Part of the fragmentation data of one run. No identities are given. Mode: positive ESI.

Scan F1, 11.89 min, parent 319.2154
intense [>20%]: 81.070 / 85.065 / 95.087 / 105.070 / 109.102 / 131.086 / 145.102. moderate [5-20%]: 67.054 / 69.070 / 99.082 / 106.073 / 119.086 / 123.115 / 127.112 / 132.092 / 133.100 / 137.131 / 143.086 / 157.102 / 159.119 / 173.132 / 183.117 / 185.136 / 199.147 / 255.204 / 273.219 / 274.218 / 283.210.

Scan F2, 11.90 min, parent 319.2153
intense [>20%]: 81.069 / 85.066 / 95.087 / 105.070 / 109.102 / 131.086 / 145.102 / 273.220. moderate [5-20%]: 69.071 / 99.080 / 106.074 / 119.049 / 119.086 / 127.112 / 132.088 / 137.133 / 143.086 / 147.080 / 157.103 / 159.116 / 171.116 / 173.131 / 185.134 / 199.149 / 255.208 / 283.204. faint [<5%]: 93.071 / 147.119.

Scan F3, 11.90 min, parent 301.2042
intense [>20%]: 69.070 / 81.070 / 93.072 / 95.086 / 105.069 / 109.100 / 119.051 / 119.086 / 131.087 / 137.130 / 143.085 / 145.102 / 157.103. moderate [5-20%]: 67.056 / 83.088 / 85.065 / 107.084 / 109.065 / 127.112 / 129.070 / 147.122 / 155.086 / 159.120 / 173.098 / 173.127 / 185.131 / 197.130 / 209.132.

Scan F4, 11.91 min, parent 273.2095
intense [>20%]: 105.070. moderate [5-20%]: 106.074 / 119.085 / 131.087 / 145.102. faint [<5%]: 69.071 / 79.053 / 81.069 / 83.047 / 91.053 / 93.071 / 95.084 / 109.107 / 121.065 / 129.069 / 131.117 / 133.099 / 143.087 / 146.104 / 147.116 / 157.103 / 169.125 / 171.118 / 185.134 / 199.137 / 199.169 / 227.187 / 255.187.

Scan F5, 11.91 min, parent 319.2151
intense [>20%]: 81.070 / 85.066 / 95.086 / 105.070 / 109.102 / 131.086 / 145.102. moderate [5-20%]: 67.055 / 69.069 / 99.082 / 106.072 / 119.087 / 123.115 / 127.112 / 132.090 / 137.132 / 143.086 / 157.103 / 159.116 / 171.116 / 173.133 / 185.134 / 199.148 / 255.207 / 265.192 / 273.219 / 274.222 / 283.208.

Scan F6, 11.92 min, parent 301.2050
intense [>20%]: 81.070 / 93.071 / 95.086 / 105.071 / 109.067 / 109.100 / 119.052 / 119.087 / 131.086 / 137.135 / 143.086 / 145.102 / 157.100 / 159.119. moderate [5-20%]: 67.056 / 69.073 / 85.065 / 91.056 / 107.086 / 121.064 / 127.113 / 147.119 / 165.126 / 169.096 / 171.120 / 173.133 / 183.114 / 185.142.

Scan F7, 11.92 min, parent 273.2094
intense [>20%]: 105.071. moderate [5-20%]: 81.071 / 106.075 / 131.087 / 145.102. faint [<5%]: 69.072 / 79.053 / 85.064 / 91.056 / 95.086 / 103.058 / 109.105 / 119.085 / 123.116 / 129.073 / 135.100 / 143.086 / 147.083 / 147.134 / 157.104 / 159.121 / 171.122 / 173.134 / 175.120 / 185.133 / 199.151 / 214.167 / 227.178.

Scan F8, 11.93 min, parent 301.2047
intense [>20%]: 67.056 / 69.071 / 81.071 / 93.070 / 95.086 / 105.071 / 109.066 / 109.102 / 119.051 / 119.086 / 127.112 / 131.086 / 137.132 / 143.088 / 145.101 / 157.102 / 173.097 / 185.134. moderate [5-20%]: 85.064 / 107.087 / 133.101 / 147.117 / 159.119 / 169.102 / 173.131 / 183.116 / 187.111 / 209.133.

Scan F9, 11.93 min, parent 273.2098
intense [>20%]: 105.070. moderate [5-20%]: 81.072 / 106.075 / 119.085 / 131.086 / 145.102. faint [<5%]: 77.039 / 78.052 / 83.084 / 85.068 / 93.070 / 95.090 / 103.052 / 107.088 / 109.108 / 117.067 / 121.099 / 129.062 / 132.088 / 133.104 / 143.086 / 146.104 / 157.101 / 159.115 / 171.114 / 173.131 / 175.110 / 185.133.

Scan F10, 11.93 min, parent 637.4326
intense [>20%]: 127.113 / 273.222 / 301.216. moderate [5-20%]: 99.082 / 109.103 / 128.117 / 255.210 / 274.226 / 283.205 / 302.219 / 319.226. faint [<5%]: 85.065 / 105.072 / 119.086 / 137.133 / 143.086 / 145.103 / 159.118 / 187.113 / 189.091 / 201.134 / 256.225 / 265.190 / 284.209 / 320.230.

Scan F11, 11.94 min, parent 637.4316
intense [>20%]: 127.113 / 273.223 / 301.217. moderate [5-20%]: 99.079 / 109.102 / 128.115 / 145.102 / 255.209 / 274.226 / 283.206 / 302.218 / 319.231. faint [<5%]: 81.071 / 85.064 / 110.106 / 137.132 / 149.139 / 157.116 / 173.140 / 175.150 / 189.096 / 199.151 / 256.215 / 265.192 / 275.230 / 284.214 / 303.251 / 320.234.

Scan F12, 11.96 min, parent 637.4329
intense [>20%]: 127.112 / 273.223 / 301.216. moderate [5-20%]: 99.079 / 109.101 / 128.115 / 145.102 / 255.213 / 274.227 / 283.208 / 302.220 / 319.225. faint [<5%]: 67.052 / 81.069 / 85.065 / 105.069 / 131.085 / 137.130 / 159.116 / 189.094 / 203.105 / 256.216 / 265.192 / 284.206 / 284.251 / 303.221 / 320.229 / 583.400.

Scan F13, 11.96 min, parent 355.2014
intense [>20%]: 95.086 / 109.100 / 127.113 / 145.100 / 161.095 / 213.161 / 231.175 / 249.188 / 259.170 / 260.172 / 273.221 / 277.185. moderate [5-20%]: 81.070 / 93.071 / 105.069 / 119.086 / 123.117 / 131.086 / 133.105 / 147.117 / 179.136 / 199.152 / 217.165 / 232.224 / 241.156 / 261.176 / 291.208 / 292.192.

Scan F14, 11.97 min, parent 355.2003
intense [>20%]: 109.101 / 127.114 / 213.163 / 231.172 / 249.183 / 259.170 / 260.171. moderate [5-20%]: 93.071 / 95.086 / 105.069 / 107.086 / 121.098 / 123.119 / 133.104 / 145.099 / 147.124 / 151.076 / 183.132 / 189.167 / 217.161 / 232.182 / 241.163 / 245.153 / 249.233 / 261.183 / 273.222 / 277.181 / 291.198.

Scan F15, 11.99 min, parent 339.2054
intense [>20%]: 145.101 / 215.181 / 243.176 / 245.156 / 261.183. moderate [5-20%]: 95.088 / 105.069 / 107.087 / 119.085 / 133.114 / 135.115 / 147.115 / 159.115 / 161.094 / 161.134 / 173.133 / 177.128 / 187.107 / 187.147 / 191.110 / 217.158 / 225.170 / 233.190 / 244.181 / 253.157 / 262.190 / 271.172 / 289.177.

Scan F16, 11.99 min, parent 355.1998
intense [>20%]: 231.174 / 243.178 / 249.187 / 259.168 / 261.184. moderate [5-20%]: 95.086 / 109.102 / 119.086 / 127.111 / 133.103 / 135.121 / 151.106 / 161.095 / 179.113 / 189.161 / 199.148 / 213.162 / 215.178 / 219.172 / 241.175 / 245.152 / 260.176 / 262.185 / 263.191 / 273.217 / 277.184 / 289.181 / 291.198.

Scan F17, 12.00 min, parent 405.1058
intense [>20%]: 347.073 / 357.064 / 372.088 / 375.070 / 389.091 / 390.098 / 391.094. moderate [5-20%]: 329.075 / 341.060 / 342.061 / 344.090 / 344.159 / 348.078 / 357.146 / 359.076 / 373.092 / 376.069. faint [<5%]: 197.051 / 209.056 / 299.077 / 313.076 / 313.127 / 345.064 / 358.056 / 360.085 / 361.089 / 373.168 / 390.245.

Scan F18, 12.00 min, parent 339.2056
intense [>20%]: 145.101 / 215.178 / 217.159 / 225.161 / 243.175 / 245.153 / 261.184 / 271.169. moderate [5-20%]: 93.073 / 95.088 / 119.086 / 121.102 / 133.103 / 147.117 / 159.119 / 165.088 / 179.107 / 187.109 / 191.112 / 199.147 / 205.122 / 216.183 / 219.175 / 244.180 / 246.159 / 262.193 / 289.178 / 290.185.

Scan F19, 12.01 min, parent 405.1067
intense [>20%]: 347.077 / 372.083 / 375.073 / 389.087 / 390.095 / 391.102. moderate [5-20%]: 329.067 / 341.064 / 343.041 / 344.091 / 357.059 / 358.068 / 373.088 / 376.079 / 392.096. faint [<5%]: 316.108 / 345.074 / 348.085 / 359.076 / 360.081 / 361.088 / 374.090 / 377.082.

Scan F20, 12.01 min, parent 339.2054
intense [>20%]: 145.101 / 215.180 / 217.159 / 243.174 / 245.155 / 261.186 / 271.173. moderate [5-20%]: 81.069 / 93.069 / 95.085 / 107.087 / 119.085 / 147.123 / 159.118 / 165.103 / 173.132 / 175.111 / 175.149 / 179.109 / 191.108 / 199.150 / 201.161 / 216.185 / 225.165 / 233.205 / 244.179 / 262.188 / 289.187.

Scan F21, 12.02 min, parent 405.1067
intense [>20%]: 372.086 / 375.072 / 389.088 / 390.094 / 391.099. moderate [5-20%]: 329.071 / 347.078 / 357.060 / 373.090 / 376.077. faint [<5%]: 341.066 / 343.052 / 344.093 / 345.068 / 348.079 / 358.060 / 359.077 / 360.091 / 361.095 / 371.081 / 374.089 / 392.108.

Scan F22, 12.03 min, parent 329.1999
intense [>20%]: 95.087 / 105.071 / 109.101 / 119.049 / 119.084 / 123.116 / 131.085 / 149.133 / 151.113 / 269.189. moderate [5-20%]: 81.071 / 91.054 / 93.072 / 107.088 / 121.067 / 132.088 / 133.106 / 143.084 / 145.104 / 157.100 / 159.118 / 171.117 / 173.093 / 195.119 / 201.089 / 209.129 / 251.174 / 270.199.

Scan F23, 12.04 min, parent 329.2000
intense [>20%]: 93.071 / 95.086 / 105.070 / 107.085 / 119.048 / 119.087 / 123.117 / 131.087 / 149.133 / 151.113 / 251.184 / 269.192. moderate [5-20%]: 81.071 / 121.066 / 121.103 / 125.098 / 132.088 / 133.104 / 143.085 / 145.105 / 157.102 / 159.119 / 171.121 / 173.093 / 187.115 / 201.092 / 209.134 / 270.196.

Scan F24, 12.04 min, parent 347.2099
intense [>20%]: 105.071 / 119.086 / 123.116 / 131.086 / 145.101 / 149.133 / 151.113 / 269.191. moderate [5-20%]: 81.069 / 93.070 / 95.087 / 107.084 / 109.102 / 121.064 / 132.090 / 133.103 / 143.088 / 157.103 / 159.116 / 171.117 / 173.099 / 187.110 / 201.091 / 211.147 / 251.181 / 270.194 / 279.176 / 297.189.

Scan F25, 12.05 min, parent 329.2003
intense [>20%]: 105.071 / 119.047 / 119.086 / 123.118 / 131.085 / 149.131 / 151.112 / 269.190. moderate [5-20%]: 79.054 / 81.069 / 91.053 / 93.070 / 95.088 / 107.089 / 109.064 / 121.103 / 133.103 / 135.116 / 145.101 / 159.119 / 171.117 / 173.094 / 177.124 / 187.112 / 195.117 / 201.091 / 251.182 / 270.200.

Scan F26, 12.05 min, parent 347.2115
intense [>20%]: 105.070 / 119.086 / 131.086 / 151.111 / 269.192. moderate [5-20%]: 81.070 / 93.070 / 95.085 / 107.086 / 109.102 / 119.050 / 121.066 / 121.101 / 123.117 / 132.090 / 133.102 / 145.101 / 149.134 / 152.116 / 157.100 / 159.117 / 171.118 / 187.114 / 201.093 / 251.182 / 270.190 / 279.172 / 297.191.

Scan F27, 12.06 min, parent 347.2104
intense [>20%]: 105.070 / 119.085 / 131.086 / 145.102 / 151.112 / 269.191. moderate [5-20%]: 81.070 / 93.069 / 95.086 / 107.088 / 119.050 / 121.064 / 121.100 / 123.119 / 132.089 / 133.102 / 143.085 / 149.133 / 157.102 / 159.116 / 171.121 / 177.127 / 187.118 / 201.092 / 251.178 / 270.195 / 279.177 / 297.185.

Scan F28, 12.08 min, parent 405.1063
intense [>20%]: 372.083 / 375.071 / 389.088 / 390.095 / 391.098. moderate [5-20%]: 341.066 / 344.091 / 347.076 / 357.061 / 373.091 / 376.075. faint [<5%]: 329.065 / 343.049 / 345.088 / 348.083 / 358.063 / 359.072 / 360.075 / 361.092 / 392.098.

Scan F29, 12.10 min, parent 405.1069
intense [>20%]: 372.085 / 375.071 / 389.088 / 390.094. moderate [5-20%]: 344.087 / 347.077 / 357.061 / 373.091 / 376.074 / 391.098. faint [<5%]: 329.067 / 341.066 / 343.076 / 345.073 / 348.077 / 358.067 / 359.074 / 360.084 / 361.093 / 374.091.

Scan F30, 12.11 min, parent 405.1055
intense [>20%]: 347.078 / 372.084 / 375.073 / 389.088 / 390.095 / 391.097. moderate [5-20%]: 329.067 / 341.063 / 344.086 / 357.058 / 373.090 / 376.074. faint [<5%]: 345.068 / 348.082 / 358.064 / 359.073 / 360.084 / 361.097.

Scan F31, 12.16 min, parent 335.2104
intense [>20%]: 121.065 / 121.101 / 145.103 / 147.081 / 201.160. moderate [5-20%]: 71.088 / 83.086 / 105.071 / 107.087 / 109.106 / 119.086 / 123.115 / 131.086 / 133.101 / 143.086 / 148.084 / 149.135 / 151.116 / 159.118 / 161.099 / 161.131 / 171.124 / 173.130 / 189.126 / 255.218 / 271.209 / 273.225 / 289.212.

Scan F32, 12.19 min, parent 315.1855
intense [>20%]: 81.069 / 93.069 / 105.070 / 107.086 / 119.086 / 121.066 / 131.086 / 133.104 / 143.085 / 145.105 / 211.146 / 251.178 / 300.070. moderate [5-20%]: 91.057 / 95.083 / 97.065 / 106.076 / 121.104 / 123.121 / 147.082 / 147.115 / 149.128 / 155.081 / 157.105 / 159.116 / 171.116 / 195.116 / 209.136.

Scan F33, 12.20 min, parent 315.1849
intense [>20%]: 93.070 / 105.070 / 107.085 / 119.086 / 121.066 / 131.088 / 133.101 / 143.086 / 211.151. moderate [5-20%]: 81.071 / 91.055 / 95.087 / 106.075 / 109.066 / 121.104 / 123.115 / 129.071 / 145.099 / 147.120 / 149.129 / 155.095 / 157.101 / 159.117 / 161.094 / 169.102 / 173.100 / 251.177 / 300.067.

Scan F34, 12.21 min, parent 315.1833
intense [>20%]: 93.071 / 95.086 / 105.071 / 107.087 / 119.087 / 121.065 / 131.087 / 133.102 / 143.084 / 145.101 / 155.083. moderate [5-20%]: 81.069 / 91.055 / 97.066 / 109.065 / 121.101 / 123.083 / 123.115 / 147.115 / 149.132 / 157.101 / 159.117 / 169.098 / 183.122 / 189.133 / 211.150 / 251.177 / 300.068.

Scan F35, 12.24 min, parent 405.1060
intense [>20%]: 347.078 / 372.084 / 375.073 / 376.075 / 389.087 / 390.096 / 391.098. moderate [5-20%]: 341.069 / 344.091 / 348.079 / 357.061 / 359.075 / 360.078 / 373.090. faint [<5%]: 313.075 / 329.067 / 343.046 / 345.092 / 358.070 / 361.086 / 374.095 / 377.080 / 392.101.

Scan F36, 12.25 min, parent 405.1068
intense [>20%]: 347.077 / 372.084 / 375.072 / 389.088 / 390.095 / 391.096. moderate [5-20%]: 341.064 / 344.091 / 348.081 / 357.060 / 359.077 / 360.078 / 373.089 / 376.073. faint [<5%]: 313.075 / 329.067 / 342.068 / 343.044 / 345.099 / 358.061 / 361.092 / 377.077 / 392.098.

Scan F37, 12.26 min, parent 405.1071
intense [>20%]: 347.076 / 372.085 / 375.072 / 389.087 / 390.094 / 391.098. moderate [5-20%]: 341.065 / 344.087 / 357.061 / 359.077 / 373.088 / 376.074. faint [<5%]: 313.072 / 329.065 / 342.065 / 343.052 / 345.092 / 348.080 / 358.066 / 360.078 / 361.090 / 377.074 / 392.100.

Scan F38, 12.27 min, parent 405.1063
intense [>20%]: 347.076 / 372.085 / 375.072 / 376.076 / 389.088 / 390.095 / 391.099. moderate [5-20%]: 329.066 / 341.063 / 344.090 / 357.062 / 359.077 / 373.089. faint [<5%]: 313.070 / 342.064 / 343.050 / 345.092 / 348.081 / 358.067 / 360.082 / 361.089 / 377.075 / 392.101.

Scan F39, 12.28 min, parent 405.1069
intense [>20%]: 347.078 / 372.084 / 375.071 / 389.088 / 390.095. moderate [5-20%]: 329.067 / 341.064 / 343.047 / 344.090 / 348.086 / 357.060 / 359.076 / 360.080 / 373.090 / 376.076 / 391.099. faint [<5%]: 313.070 / 345.094 / 361.090 / 374.090 / 377.075.

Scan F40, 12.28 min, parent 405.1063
intense [>20%]: 347.077 / 372.084 / 375.072 / 376.074 / 389.087 / 390.095. moderate [5-20%]: 341.069 / 344.088 / 357.063 / 359.076 / 360.080 / 373.088 / 391.099. faint [<5%]: 313.073 / 329.067 / 343.045 / 345.092 / 348.079 / 361.091 / 374.087 / 377.075 / 392.098.

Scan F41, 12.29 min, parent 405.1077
intense [>20%]: 347.078 / 372.084 / 375.071 / 390.095. moderate [5-20%]: 341.069 / 344.088 / 348.080 / 357.059 / 359.076 / 360.079 / 373.087 / 376.077 / 389.089 / 391.096. faint [<5%]: 313.072 / 329.063 / 343.046 / 345.090 / 361.090 / 377.076 / 392.106.

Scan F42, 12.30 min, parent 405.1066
intense [>20%]: 347.077 / 372.085 / 375.071 / 390.095. moderate [5-20%]: 341.065 / 344.089 / 357.061 / 359.078 / 360.081 / 373.087 / 376.077 / 389.088 / 391.099. faint [<5%]: 329.064 / 343.050 / 345.090 / 348.082 / 358.070 / 361.090 / 377.076 / 392.103.

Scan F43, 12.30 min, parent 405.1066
intense [>20%]: 347.076 / 372.085 / 375.072 / 390.095. moderate [5-20%]: 329.067 / 341.065 / 344.087 / 348.081 / 357.061 / 359.078 / 373.088 / 376.074 / 389.086 / 391.098. faint [<5%]: 313.071 / 343.047 / 345.093 / 360.081 / 361.091 / 377.076 / 392.099.

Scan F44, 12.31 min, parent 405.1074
intense [>20%]: 347.077 / 372.085 / 375.072 / 376.076 / 389.088 / 390.095. moderate [5-20%]: 341.067 / 344.088 / 348.082 / 357.061 / 359.077 / 360.082 / 373.089 / 391.098. faint [<5%]: 313.072 / 329.067 / 343.052 / 345.090 / 361.088 / 377.078 / 392.098.

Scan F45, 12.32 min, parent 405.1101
intense [>20%]: 347.077 / 372.085 / 375.072 / 389.087 / 390.095. moderate [5-20%]: 341.068 / 344.089 / 348.079 / 357.063 / 359.077 / 360.081 / 373.086 / 376.075 / 391.096. faint [<5%]: 329.068 / 343.050 / 345.092 / 358.064 / 361.096 / 377.075 / 392.102.

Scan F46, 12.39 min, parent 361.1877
intense [>20%]: 121.066 / 121.100 / 147.081. moderate [5-20%]: 57.035 / 89.061 / 93.070 / 95.091 / 109.100 / 119.088 / 123.116 / 131.086 / 148.086 / 159.080 / 161.107 / 185.096 / 187.113 / 189.123 / 201.128 / 225.160 / 227.138 / 237.167 / 255.173 / 257.186 / 267.181 / 283.167 / 285.178 / 295.165 / 315.196.

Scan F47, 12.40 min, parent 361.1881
intense [>20%]: 121.065 / 121.100 / 147.080. moderate [5-20%]: 93.070 / 95.088 / 119.084 / 135.117 / 145.058 / 145.104 / 148.081 / 149.097 / 267.174 / 283.177 / 315.204. faint [<5%]: 89.058 / 105.072 / 131.084 / 151.107 / 159.113 / 175.118 / 187.114 / 189.127 / 197.155 / 199.109 / 203.109 / 255.174 / 285.182 / 343.187.

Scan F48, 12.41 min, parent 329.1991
intense [>20%]: 81.068 / 95.086 / 105.071 / 107.084 / 119.085 / 121.065 / 123.117 / 131.084 / 133.101 / 149.133 / 151.111 / 269.190 / 270.193. moderate [5-20%]: 93.074 / 119.052 / 132.092 / 143.086 / 145.103 / 150.135 / 157.100 / 159.120 / 169.103 / 177.134 / 187.113 / 195.118 / 201.094 / 209.146 / 251.184.

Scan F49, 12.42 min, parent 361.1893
intense [>20%]: 121.065 / 121.100 / 147.081. moderate [5-20%]: 93.071 / 135.116 / 148.084 / 161.096 / 255.173 / 265.157 / 283.166. faint [<5%]: 91.054 / 95.049 / 95.087 / 119.086 / 122.069 / 123.115 / 149.092 / 171.117 / 187.106 / 199.144 / 201.126 / 209.128 / 227.142 / 239.172 / 241.166 / 257.190 / 285.193 / 315.192.

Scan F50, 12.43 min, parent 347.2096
intense [>20%]: 105.071 / 119.086 / 131.086 / 145.103 / 151.112 / 269.191. moderate [5-20%]: 81.070 / 93.070 / 95.086 / 107.086 / 109.102 / 119.049 / 123.118 / 132.091 / 133.102 / 143.086 / 149.133 / 152.115 / 157.104 / 159.118 / 171.118 / 177.127 / 195.120 / 201.091 / 251.180 / 270.195 / 279.176 / 297.185.

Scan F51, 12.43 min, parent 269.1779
intense [>20%]: 81.069 / 105.070 / 123.118 / 131.086 / 151.111. moderate [5-20%]: 79.052 / 91.060 / 93.067 / 95.089 / 97.064 / 106.075 / 107.086 / 108.090 / 109.062 / 109.099 / 111.079 / 119.047 / 119.089 / 121.101 / 132.090 / 133.100 / 143.084 / 159.112 / 169.102 / 171.114 / 183.120 / 195.123 / 251.179.

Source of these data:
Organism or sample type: Eremophila pungens
MS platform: micrOTOF-Q II
Setting: eremean
Material: leaf extract
Phylogenetic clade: h12
Dataset: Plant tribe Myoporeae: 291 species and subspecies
